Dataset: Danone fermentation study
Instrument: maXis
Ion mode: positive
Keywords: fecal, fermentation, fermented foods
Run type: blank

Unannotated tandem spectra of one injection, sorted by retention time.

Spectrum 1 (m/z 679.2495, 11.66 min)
strong (>30%): 337.100 365.137
medium (5-30%): 149.062 163.075 175.995 194.975 239.001 258.878 322.826 350.060 366.094 366.131 366.908 367.157 404.827 451.784 472.741 476.766 513.219 517.849 528.935 532.363 533.836 554.212 566.716 568.688 578.719 597.946 602.710 620.909 621.999 622.455 639.269 663.484
weak (<5%): 394.851 469.019

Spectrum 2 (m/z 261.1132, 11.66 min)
strong (>30%): 116.963 167.106 174.991 192.973 195.964 206.910 220.837 231.058 238.925 241.882 256.931 256.947

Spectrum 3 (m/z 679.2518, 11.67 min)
strong (>30%): 365.135
medium (5-30%): 105.032 244.018 318.963 337.054 337.101 338.113 365.078 366.110 366.136 367.143 372.789 420.790 428.124 437.947 450.949 498.661 540.456 555.761 556.604 557.186 580.805 593.854 599.154 604.691 635.312 642.812 647.899
weak (<5%): 248.974 482.723 503.209 599.330 652.676

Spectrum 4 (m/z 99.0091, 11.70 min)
strong (>30%): 87.003 90.945 96.008
medium (5-30%): 86.003

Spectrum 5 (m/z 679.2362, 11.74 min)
strong (>30%): 337.102 365.136 366.142
medium (5-30%): 102.061 113.032 151.981 338.108 365.672 367.152 368.138 403.769 424.696 451.039 457.019 492.911 523.213 529.752 562.896 573.182 578.875 590.412 596.960 597.930 598.635 613.052 616.697 627.657 639.112
weak (<5%): 452.039 576.837

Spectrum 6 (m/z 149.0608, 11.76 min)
strong (>30%): 149.059
medium (5-30%): 105.032
weak (<5%): 108.955

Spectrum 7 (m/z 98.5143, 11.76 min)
strong (>30%): 87.004
medium (5-30%): 88.003 95.011 96.009 97.011

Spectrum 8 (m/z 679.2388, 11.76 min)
strong (>30%): 337.101 365.135
medium (5-30%): 140.064 153.054 308.876 324.852 337.036 338.080 338.109 345.240 350.789 358.849 359.038 366.137 368.139 368.789 371.203 392.246 431.786 442.692 467.018 493.746 496.067 496.825 579.721 591.601 603.828 612.277 614.808 634.593 657.825 666.868 666.930 676.919

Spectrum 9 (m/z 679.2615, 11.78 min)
strong (>30%): 337.102 365.138
medium (5-30%): 87.938 163.076 168.109 243.096 284.864 308.873 338.113 339.102 366.147 388.857 435.921 443.681 451.047 466.789 469.756 484.931 517.255 530.728 581.711 588.315 605.274 608.980 628.337

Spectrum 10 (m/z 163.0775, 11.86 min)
strong (>30%): 105.032 163.075
medium (5-30%): 89.056 129.968 139.979

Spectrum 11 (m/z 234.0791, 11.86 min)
strong (>30%): 188.927 210.934 211.937 234.078
medium (5-30%): 136.964 149.105 150.981 164.987 170.914 173.001 193.930 195.010 197.014 206.932 215.017 224.881 229.951 230.953

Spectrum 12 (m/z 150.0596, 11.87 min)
strong (>30%): 105.031 150.062
medium (5-30%): 95.049 101.133 101.893 105.009 106.034 111.009 116.969 124.986 126.971 131.052 131.934 132.003

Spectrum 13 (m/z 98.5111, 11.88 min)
strong (>30%): 74.952 80.972 87.000 90.945 96.007

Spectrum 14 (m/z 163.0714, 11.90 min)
strong (>30%): 105.035 163.075
medium (5-30%): 84.960 115.059 151.050
weak (<5%): 99.039 106.038 111.970 113.959 123.083 131.971 135.989 139.979 151.980

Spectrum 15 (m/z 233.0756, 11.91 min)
strong (>30%): 233.078
medium (5-30%): 105.033 211.940 215.024
weak (<5%): 160.992 173.072 181.917 193.927 196.996 209.072 217.106

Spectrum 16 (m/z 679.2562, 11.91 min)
strong (>30%): 337.107 365.133
medium (5-30%): 279.860 338.108 366.136 429.205 463.339 518.947 592.727 609.756
weak (<5%): 353.888 365.083 367.131 378.204 420.823 425.798 435.177 444.839 469.237 479.082 512.714 518.754 523.189 542.736 565.028 586.706 587.812 596.380 596.711 615.740 622.849 652.002 653.767

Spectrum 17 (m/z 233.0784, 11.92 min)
strong (>30%): 233.075
medium (5-30%): 105.033 160.952 179.001 201.932 209.058
weak (<5%): 147.012 154.936 155.973 170.918 171.923 180.914 186.929 188.928 193.928 197.001 207.053 210.928 212.956 215.021

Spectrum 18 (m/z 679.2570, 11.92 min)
strong (>30%): 337.106 365.136
medium (5-30%): 338.115 339.299 340.219 366.138 445.717 446.831 535.606 579.372
weak (<5%): 105.031 172.953 285.057 293.724 337.032 368.147 392.832 404.808 409.788 427.090 430.799 432.212 514.728 531.014 562.712 574.956 588.698 599.552

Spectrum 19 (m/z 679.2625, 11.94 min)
strong (>30%): 365.133
medium (5-30%): 105.029 258.896 337.023 337.103 337.330 366.146 367.137 408.278 416.797 489.781 601.752 606.823 609.138
weak (<5%): 365.059 387.039 467.251 484.978 491.867 507.118 538.922 582.666 628.530 639.920 644.129

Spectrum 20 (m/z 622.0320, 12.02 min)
strong (>30%): 622.032
medium (5-30%): 164.078 190.973 207.927 245.940 246.928 269.940 284.035 285.953 368.774 393.978 411.973 415.972 457.137 477.991 492.715 519.032 522.716 540.011 541.008 545.764 553.615 557.972 559.752 561.323 562.916 573.101 575.242
weak (<5%): 228.855 229.921 244.123 253.895 309.953 407.000 436.771 514.894

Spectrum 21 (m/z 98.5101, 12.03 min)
strong (>30%): 79.987 82.062 96.008 97.008
medium (5-30%): 74.952 80.972 90.948 96.111

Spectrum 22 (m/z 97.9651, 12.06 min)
strong (>30%): 86.500 87.004
medium (5-30%): 82.298 87.508 95.011 96.005

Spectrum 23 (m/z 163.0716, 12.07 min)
strong (>30%): 105.033
medium (5-30%): 75.023 138.964 145.063 163.070

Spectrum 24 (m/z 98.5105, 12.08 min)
strong (>30%): 80.973 87.003 98.513
medium (5-30%): 90.499

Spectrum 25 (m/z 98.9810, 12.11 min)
strong (>30%): 98.983
medium (5-30%): 87.006 96.008

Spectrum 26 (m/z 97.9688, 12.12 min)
strong (>30%): 87.003 96.008
medium (5-30%): 95.001

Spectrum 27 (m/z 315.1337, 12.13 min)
strong (>30%): 149.059
medium (5-30%): 105.032 150.062

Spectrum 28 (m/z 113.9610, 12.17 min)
strong (>30%): 90.946 113.963
medium (5-30%): 91.947 100.942
weak (<5%): 108.957 109.957

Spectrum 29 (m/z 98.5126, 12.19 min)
strong (>30%): 87.001 96.007
medium (5-30%): 95.011 97.007

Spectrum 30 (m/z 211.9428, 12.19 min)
strong (>30%): 105.033 149.060
medium (5-30%): 95.081 97.991 106.031 125.984 131.924 134.103 143.997 144.993 185.988 187.936 189.110 194.130 195.120 202.045 211.941
weak (<5%): 126.981
